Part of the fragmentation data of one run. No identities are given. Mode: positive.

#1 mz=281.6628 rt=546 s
124.998 <36>; 136.935 <16>; 139.077 <20>; 156.897 <18>; 157.120 <28>; 166.157 <13>; 173.129 <9>; 174.903 <30>; 177.162 <16>; 186.993 <8>; 192.958 <13>; 194.027 <11>; 196.957 <27>; 197.914 <11>; 217.915 <18>; 222.941 <16>; 234.888 <11>; 240.096 <100>; 241.884 <28>; 242.105 <18>; 243.139 <15>; 248.250 <22>; 255.939 <16>; 256.950 <11>; 257.893 <14>; 258.877 <16>; 260.139 <16>; 265.247 <22>; 268.207 <22>

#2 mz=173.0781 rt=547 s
131.932 <20>; 132.963 <11>; 133.968 <6>; 140.949 <8>; 149.940 <13>; 153.957 <8>; 167.973 <10>; 173.076 <100>

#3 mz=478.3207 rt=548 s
85.028 <3>; 109.100 <1>; 110.108 <1>; 145.098 <1>; 147.112 <1>; 155.015 <1>; 173.019 <2>; 184.068 <2>; 216.065 <1>; 228.981 <1>; 298.134 <1>; 299.137 <2>; 300.161 <1>; 302.995 <1>; 310.311 <5>; 313.276 <1>; 315.183 <1>; 325.228 <1>; 333.140 <1>; 341.213 <1>; 341.302 <32>; 342.297 <2>; 377.208 <1>; 390.198 <1>; 405.211 <1>; 406.227 <2>; 419.690 <1>; 433.920 <1>; 434.258 <16>; 435.259 <2>; 448.278 <2>; 449.204 <1>; 449.288 <3>; 464.325 <3>; 476.374 <14>; 478.321 <100>

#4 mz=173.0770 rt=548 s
113.938 <16>; 113.965 <15>; 114.950 <10>; 115.052 <11>; 119.019 <9>; 131.929 <10>; 133.077 <6>; 133.933 <8>; 149.939 <14>; 149.960 <11>; 155.975 <10>; 159.954 <10>; 173.079 <100>

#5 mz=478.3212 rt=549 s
95.083 <2>; 124.014 <1>; 142.026 <3>; 154.944 <1>; 155.007 <1>; 157.049 <1>; 171.071 <1>; 173.020 <4>; 184.072 <4>; 198.055 <1>; 213.027 <1>; 216.062 <3>; 227.811 <1>; 267.267 <3>; 285.140 <1>; 291.125 <1>; 299.141 <2>; 310.309 <20>; 329.200 <2>; 341.305 <100>; 342.308 <6>; 370.134 <1>; 390.200 <4>; 391.222 <2>; 405.227 <1>; 421.273 <5>; 422.267 <1>; 434.262 <8>; 434.972 <2>; 435.263 <3>; 449.283 <3>; 459.212 <1>; 464.315 <15>; 476.287 <1>; 476.373 <6>; 478.323 <67>

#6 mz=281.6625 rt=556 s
81.069 <30>; 85.100 <36>; 95.085 <86>; 98.985 <39>; 104.107 <100>; 113.962 <31>; 118.918 <34>; 125.000 <34>; 136.942 <43>; 139.032 <49>; 162.947 <59>; 167.043 <79>; 173.959 <43>; 183.047 <50>; 184.069 <64>; 184.112 <46>; 193.899 <33>; 198.967 <31>; 210.943 <34>; 210.964 <56>; 218.097 <51>; 229.913 <33>; 234.067 <36>; 240.096 <89>; 241.889 <36>; 252.896 <31>; 253.042 <49>; 270.788 <33>; 275.087 <36>; 280.140 <61>

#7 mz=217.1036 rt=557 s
118.085 <7>; 120.094 <10>; 133.929 <5>; 135.924 <6>; 148.937 <6>; 149.010 <8>; 151.934 <5>; 156.890 <8>; 158.009 <5>; 159.008 <11>; 172.999 <8>; 176.039 <12>; 177.003 <8>; 181.118 <9>; 192.975 <7>; 210.086 <4>; 212.140 <10>; 217.101 <100>

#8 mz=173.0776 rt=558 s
90.946 <12>; 114.056 <6>; 115.963 <7>; 125.963 <5>; 126.974 <10>; 130.063 <11>; 131.930 <12>; 150.964 <10>; 151.939 <7>; 152.062 <7>; 173.078 <100>

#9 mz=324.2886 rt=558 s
80.945 <7>; 81.069 <20>; 97.097 <7>; 118.917 <15>; 121.020 <13>; 136.932 <18>; 136.955 <14>; 171.138 <6>; 174.899 <11>; 184.070 <16>; 185.920 <14>; 192.957 <7>; 195.892 <12>; 199.132 <10>; 217.914 <8>; 227.180 <9>; 230.865 <9>; 241.129 <18>; 251.118 <9>; 251.931 <14>; 259.887 <6>; 261.895 <7>; 262.156 <12>; 263.010 <16>; 264.866 <8>; 266.102 <6>; 271.928 <7>; 282.164 <14>; 284.901 <6>; 286.021 <8>; 291.183 <10>; 292.140 <12>; 300.171 <13>; 305.023 <13>; 307.247 <12>; 324.287 <100>

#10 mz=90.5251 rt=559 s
78.001 <24>; 82.995 <14>; 87.003 <100>; 88.002 <41>

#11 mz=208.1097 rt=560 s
93.068 <11>; 131.002 <28>; 149.011 <11>; 149.049 <5>; 164.998 <5>; 165.107 <4>; 171.092 <12>; 180.094 <7>; 199.103 <6>; 208.112 <100>

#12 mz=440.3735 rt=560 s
85.027 <11>; 117.065 <5>; 123.055 <4>; 125.094 <6>; 149.126 <4>; 151.101 <5>; 165.126 <5>; 179.109 <6>; 184.074 <9>; 194.939 <4>; 196.012 <4>; 206.027 <4>; 206.177 <4>; 216.818 <3>; 221.192 <4>; 257.228 <4>; 273.812 <4>; 285.070 <4>; 287.961 <3>; 289.995 <6>; 311.215 <5>; 316.763 <3>; 324.745 <4>; 343.163 <3>; 371.364 <4>; 376.822 <4>; 389.457 <3>; 396.235 <4>; 399.872 <5>; 412.713 <3>; 415.064 <4>; 415.981 <4>; 429.794 <6>; 433.727 <4>; 438.780 <4>; 440.371 <100>

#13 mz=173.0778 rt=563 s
110.964 <8>; 126.962 <6>; 129.939 <7>; 130.962 <8>; 131.973 <6>; 133.929 <23>; 138.965 <11>; 139.984 <5>; 142.952 <8>; 151.936 <13>; 154.966 <7>; 159.960 <7>; 173.077 <100>

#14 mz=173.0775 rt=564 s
84.077 <9>; 131.928 <16>; 145.936 <9>; 149.943 <13>; 150.019 <15>; 150.962 <6>; 159.954 <5>; 161.977 <7>; 173.077 <100>

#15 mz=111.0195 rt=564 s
78.998 <44>; 79.995 <19>; 87.004 <63>; 88.004 <95>; 93.004 <8>; 96.007 <20>; 97.009 <100>; 97.999 <23>; 99.011 <56>; 99.948 <7>; 100.012 <47>; 101.013 <21>; 102.948 <16>; 106.013 <8>; 107.019 <8>; 109.019 <20>; 111.022 <8>

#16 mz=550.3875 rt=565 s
84.043 <10>; 104.105 <32>; 109.104 <6>; 124.999 <10>; 128.070 <7>; 135.082 <9>; 164.960 <9>; 166.056 <6>; 183.013 <6>; 184.071 <73>; 207.999 <9>; 208.813 <8>; 239.168 <7>; 241.834 <6>; 262.783 <7>; 270.884 <7>; 277.249 <7>; 279.205 <11>; 308.090 <8>; 338.941 <7>; 367.269 <6>; 393.716 <7>; 431.993 <9>; 439.251 <8>; 439.468 <8>; 443.281 <11>; 471.994 <6>; 492.963 <8>; 495.188 <7>; 504.297 <10>; 524.225 <7>; 534.403 <8>; 541.966 <9>; 548.390 <8>; 548.505 <7>; 550.391 <100>

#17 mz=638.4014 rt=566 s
95.081 <1>; 119.083 <1>; 124.999 <7>; 154.944 <2>; 166.058 <2>; 184.072 <100>; 185.075 <6>; 186.080 <2>; 246.984 <1>; 255.114 <2>; 294.988 <1>; 302.079 <1>; 341.289 <2>; 374.898 <2>; 391.044 <2>; 393.905 <2>; 411.724 <1>; 420.146 <1>; 424.703 <1>; 458.489 <1>; 477.168 <2>; 477.230 <2>; 477.691 <1>; 500.383 <1>; 530.101 <1>; 554.150 <2>; 565.881 <2>; 567.182 <1>; 581.152 <2>; 604.179 <2>; 605.263 <2>; 614.190 <1>; 635.359 <1>; 636.324 <2>; 636.435 <3>; 638.403 <46>

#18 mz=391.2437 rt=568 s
86.056 <6>; 86.090 <11>; 100.045 <5>; 104.990 <7>; 115.028 <7>; 125.000 <9>; 136.932 <6>; 166.023 <6>; 166.064 <12>; 169.065 <8>; 184.020 <6>; 184.073 <100>; 185.070 <6>; 202.108 <6>; 207.030 <5>; 207.997 <6>; 212.109 <5>; 239.236 <5>; 240.098 <6>; 254.177 <9>; 256.944 <6>; 258.115 <5>; 274.971 <5>; 308.013 <5>; 314.158 <7>; 334.796 <6>; 339.294 <6>; 339.754 <6>; 359.139 <5>; 362.759 <9>; 371.267 <24>; 371.762 <8>; 371.850 <6>; 372.270 <5>; 380.280 <10>; 391.242 <84>

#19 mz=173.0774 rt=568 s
93.055 <5>; 114.092 <4>; 125.966 <4>; 127.091 <4>; 130.058 <7>; 131.928 <21>; 131.976 <5>; 133.928 <10>; 133.973 <4>; 142.951 <5>; 151.937 <9>; 154.937 <4>; 173.078 <100>

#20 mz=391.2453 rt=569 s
99.961 <5>; 118.918 <5>; 120.935 <6>; 124.927 <6>; 124.996 <5>; 126.987 <5>; 135.113 <5>; 142.026 <6>; 149.040 <5>; 153.069 <7>; 180.138 <8>; 180.958 <9>; 184.074 <75>; 213.090 <6>; 213.990 <8>; 236.151 <6>; 241.252 <5>; 249.101 <7>; 254.169 <8>; 258.050 <5>; 258.115 <5>; 261.145 <7>; 267.107 <5>; 267.254 <5>; 322.654 <8>; 362.271 <12>; 368.731 <6>; 371.262 <39>; 371.727 <8>; 371.767 <15>; 371.996 <6>; 380.269 <14>; 382.216 <7>; 383.223 <5>; 389.270 <15>; 391.244 <100>

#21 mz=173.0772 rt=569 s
90.905 <16>; 129.068 <15>; 130.964 <5>; 131.080 <12>; 131.929 <51>; 132.886 <12>; 149.942 <14>; 149.957 <12>; 154.967 <19>; 155.974 <8>; 167.941 <14>; 173.080 <100>

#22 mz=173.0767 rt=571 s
77.047 <5>; 90.947 <9>; 105.971 <11>; 113.965 <7>; 131.915 <8>; 132.098 <12>; 132.953 <6>; 141.897 <12>; 150.016 <9>; 151.937 <8>; 153.960 <8>; 155.968 <7>; 167.950 <6>; 173.076 <100>

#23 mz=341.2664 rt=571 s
90.055 <3>; 102.093 <7>; 103.086 <4>; 140.141 <3>; 147.113 <3>; 168.980 <3>; 179.086 <3>; 199.146 <4>; 228.893 <3>; 233.047 <3>; 237.022 <6>; 240.268 <6>; 251.921 <3>; 252.894 <3>; 259.037 <4>; 259.125 <3>; 276.949 <4>; 289.174 <4>; 289.957 <5>; 292.818 <3>; 296.976 <4>; 297.179 <6>; 298.904 <5>; 303.111 <3>; 303.928 <3>; 304.155 <4>; 316.210 <3>; 316.671 <6>; 319.053 <5>; 319.871 <2>; 320.176 <4>; 322.663 <6>; 327.243 <4>; 332.795 <3>; 339.121 <3>; 341.266 <100>

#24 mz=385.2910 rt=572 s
95.083 <6>; 111.079 <5>; 121.097 <6>; 130.088 <5>; 135.112 <4>; 147.013 <8>; 148.014 <4>; 161.079 <5>; 176.062 <6>; 184.070 <5>; 194.991 <7>; 240.118 <7>; 240.838 <6>; 241.242 <4>; 249.162 <5>; 252.263 <5>; 261.103 <4>; 261.988 <6>; 269.112 <5>; 281.162 <4>; 284.136 <6>; 299.052 <5>; 302.949 <5>; 325.279 <4>; 338.348 <4>; 340.270 <6>; 353.180 <4>; 357.126 <6>; 359.916 <6>; 366.231 <5>; 368.255 <9>; 368.315 <5>; 372.287 <5>; 375.209 <6>; 383.251 <6>; 385.292 <100>

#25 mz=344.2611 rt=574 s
81.066 <10>; 105.030 <12>; 120.009 <9>; 132.984 <8>; 139.075 <12>; 147.077 <11>; 162.908 <8>; 163.015 <11>; 171.101 <9>; 180.954 <10>; 184.067 <10>; 186.108 <9>; 201.047 <9>; 210.930 <9>; 217.120 <10>; 219.053 <12>; 240.000 <12>; 240.268 <41>; 244.965 <14>; 249.049 <11>; 255.899 <10>; 257.887 <11>; 265.286 <9>; 272.147 <14>; 285.137 <10>; 286.140 <12>; 298.250 <29>; 299.256 <8>; 302.904 <10>; 314.200 <9>; 318.934 <12>; 327.232 <11>; 342.180 <11>; 342.202 <10>; 342.685 <13>; 344.263 <100>

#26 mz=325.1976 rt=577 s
121.058 <8>; 123.113 <8>; 139.109 <15>; 139.144 <11>; 141.011 <12>; 149.975 <11>; 156.889 <12>; 159.154 <8>; 172.040 <11>; 180.067 <14>; 182.158 <8>; 194.901 <8>; 200.999 <7>; 219.176 <17>; 220.872 <8>; 233.897 <13>; 243.862 <9>; 248.102 <11>; 253.819 <11>; 260.177 <8>; 263.883 <7>; 268.275 <14>; 279.904 <10>; 286.312 <9>; 293.330 <14>; 295.883 <11>; 298.904 <17>; 305.941 <16>; 306.756 <13>; 309.935 <10>; 323.207 <18>; 325.199 <100>

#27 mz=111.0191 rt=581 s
78.999 <23>; 79.997 <11>; 86.990 <11>; 87.005 <52>; 88.004 <100>; 96.006 <10>; 97.009 <37>; 98.008 <10>; 99.012 <11>; 99.942 <7>; 100.010 <26>; 106.007 <11>; 107.911 <7>; 108.014 <12>; 111.018 <16>

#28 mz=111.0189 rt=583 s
77.995 <19>; 78.998 <64>; 80.000 <24>; 83.999 <17>; 87.003 <58>; 88.003 <100>; 89.004 <21>; 97.008 <55>; 98.010 <22>; 100.012 <35>; 100.100 <9>; 101.950 <12>; 109.014 <19>

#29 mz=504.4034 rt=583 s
85.027 <17>; 100.073 <6>; 117.072 <8>; 119.083 <11>; 123.120 <6>; 124.997 <8>; 136.062 <8>; 143.041 <6>; 144.097 <6>; 175.148 <9>; 184.076 <21>; 268.129 <6>; 309.178 <6>; 318.128 <7>; 344.262 <8>; 349.126 <6>; 353.296 <7>; 358.253 <11>; 358.903 <8>; 367.204 <6>; 379.158 <6>; 379.183 <8>; 416.927 <8>; 419.304 <7>; 420.827 <7>; 422.196 <7>; 435.259 <7>; 435.733 <6>; 437.927 <7>; 463.280 <10>; 465.296 <7>; 467.279 <7>; 474.245 <6>; 489.151 <8>; 502.211 <7>; 504.405 <100>

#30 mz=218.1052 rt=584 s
97.093 <47>; 98.974 <47>; 107.127 <76>; 108.080 <38>; 112.991 <38>; 114.968 <60>; 116.964 <44>; 117.953 <53>; 131.002 <42>; 131.084 <40>; 133.972 <40>; 135.117 <64>; 145.051 <47>; 146.935 <42>; 148.121 <49>; 148.961 <56>; 149.004 <42>; 159.981 <40>; 164.989 <85>; 166.991 <100>; 170.996 <42>; 176.983 <96>; 177.010 <51>; 182.968 <55>; 184.974 <47>; 185.130 <40>; 185.990 <47>; 186.095 <49>; 191.001 <44>; 191.079 <64>; 195.993 <44>; 197.123 <73>; 203.175 <82>; 209.044 <55>; 212.037 <55>; 213.037 <44>

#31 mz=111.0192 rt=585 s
79.000 <40>; 79.994 <36>; 84.993 <42>; 88.000 <71>; 89.995 <33>; 90.009 <40>; 96.008 <62>; 96.998 <35>; 98.000 <70>; 99.010 <28>; 100.014 <100>; 101.948 <34>; 106.014 <33>

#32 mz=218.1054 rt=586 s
88.950 <21>; 95.085 <36>; 105.071 <26>; 109.099 <35>; 116.987 <29>; 117.068 <41>; 130.987 <37>; 131.089 <32>; 134.962 <27>; 135.925 <48>; 145.104 <30>; 145.971 <24>; 149.018 <68>; 151.984 <31>; 152.010 <24>; 152.974 <31>; 152.993 <32>; 155.015 <24>; 158.016 <32>; 160.075 <31>; 164.984 <27>; 167.026 <71>; 167.992 <39>; 169.869 <21>; 174.977 <25>; 177.117 <29>; 179.997 <32>; 181.057 <25>; 182.089 <36>; 183.129 <32>; 191.003 <32>; 191.988 <34>; 197.121 <95>; 200.763 <40>; 206.124 <100>; 213.017 <27>

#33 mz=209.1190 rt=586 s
84.958 <5>; 94.075 <5>; 98.975 <8>; 109.102 <6>; 123.050 <7>; 130.999 <23>; 132.994 <9>; 133.105 <9>; 143.994 <6>; 148.087 <6>; 149.015 <9>; 150.065 <16>; 152.981 <10>; 172.098 <18>; 181.103 <14>; 191.154 <7>; 200.117 <9>; 201.042 <8>; 207.032 <5>; 209.119 <100>

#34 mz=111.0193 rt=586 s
78.997 <100>; 79.018 <31>; 79.999 <26>; 83.994 <24>; 88.004 <63>; 88.022 <23>; 89.001 <19>; 91.002 <29>; 91.993 <23>; 92.999 <28>; 93.999 <26>; 96.004 <36>; 97.010 <71>; 98.003 <32>; 99.013 <29>; 99.930 <26>; 100.014 <59>; 106.010 <42>; 106.102 <11>; 109.014 <30>; 111.020 <45>

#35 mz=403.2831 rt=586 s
81.069 <13>; 129.074 <15>; 131.974 <12>; 134.996 <13>; 163.152 <15>; 173.131 <23>; 177.127 <17>; 184.074 <75>; 185.138 <14>; 187.147 <12>; 193.964 <13>; 215.180 <18>; 217.092 <15>; 227.176 <27>; 228.124 <12>; 237.165 <24>; 265.187 <12>; 271.020 <12>; 273.167 <12>; 283.245 <22>; 285.049 <18>; 293.230 <19>; 294.149 <13>; 311.237 <32>; 357.224 <12>; 366.796 <19>; 372.251 <12>; 373.233 <12>; 381.236 <12>; 385.258 <12>; 386.145 <14>; 389.756 <35>; 391.712 <14>; 401.263 <88>; 401.344 <36>; 403.280 <100>

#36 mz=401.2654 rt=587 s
81.071 <2>; 102.091 <1>; 104.104 <2>; 125.129 <2>; 163.113 <1>; 165.090 <1>; 184.073 <9>; 228.136 <2>; 300.922 <2>; 309.161 <2>; 311.233 <2>; 316.844 <2>; 341.283 <2>; 343.198 <2>; 344.185 <2>; 345.194 <2>; 348.696 <2>; 371.765 <2>; 372.244 <2>; 373.194 <2>; 377.131 <2>; 378.751 <3>; 379.241 <2>; 380.256 <4>; 380.753 <5>; 382.246 <2>; 385.345 <2>; 388.242 <3>; 389.254 <7>; 389.761 <2>; 396.229 <2>; 398.763 <11>; 399.271 <5>; 399.302 <5>; 399.493 <2>; 401.263 <100>

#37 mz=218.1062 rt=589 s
75.042 <42>; 80.952 <36>; 81.069 <81>; 91.052 <45>; 97.074 <60>; 103.980 <69>; 125.043 <61>; 130.995 <48>; 133.103 <40>; 135.932 <43>; 135.955 <37>; 136.956 <52>; 141.992 <46>; 147.119 <57>; 154.963 <37>; 155.991 <73>; 156.962 <49>; 156.995 <48>; 163.991 <100>; 164.983 <39>; 165.987 <36>; 167.988 <48>; 174.112 <36>; 176.990 <42>; 182.067 <60>; 182.971 <36>; 187.067 <90>; 195.062 <42>; 195.988 <49>; 199.009 <36>; 201.110 <55>; 202.017 <37>; 204.982 <36>; 205.183 <61>; 213.008 <36>; 213.167 <37>

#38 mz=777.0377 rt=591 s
125.000 <1>; 184.072 <17>; 209.118 <3>; 343.193 <2>; 398.259 <13>; 398.757 <6>; 399.259 <2>; 401.266 <100>; 402.268 <20>; 403.270 <2>; 407.251 <5>; 407.746 <2>; 584.379 <1>; 587.391 <4>; 587.894 <5>; 588.410 <2>; 596.389 <1>

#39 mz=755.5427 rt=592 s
129.065 <2>; 135.113 <2>; 177.035 <2>; 184.072 <43>; 209.115 <2>; 319.201 <2>; 341.179 <2>; 362.273 <2>; 374.757 <2>; 377.266 <32>; 378.275 <6>; 379.271 <2>; 385.380 <2>; 385.767 <2>; 386.265 <2>; 386.765 <4>; 389.305 <4>; 397.747 <3>; 398.256 <3>; 399.259 <2>; 401.132 <2>; 401.184 <2>; 401.265 <100>; 402.271 <27>; 403.270 <4>; 555.714 <2>; 563.398 <2>; 563.895 <2>; 569.897 <3>; 575.394 <3>; 575.904 <2>; 612.539 <3>; 672.866 <2>; 695.459 <2>; 752.535 <4>; 753.558 <2>

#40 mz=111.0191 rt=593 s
77.998 <30>; 78.998 <30>; 83.996 <10>; 88.003 <100>; 90.010 <14>; 92.056 <8>; 97.008 <61>; 100.014 <26>; 101.139 <7>; 106.016 <55>; 109.020 <15>

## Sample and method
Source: Mus musculus
Instrument: maXis
Study: CalTech murine model autism study
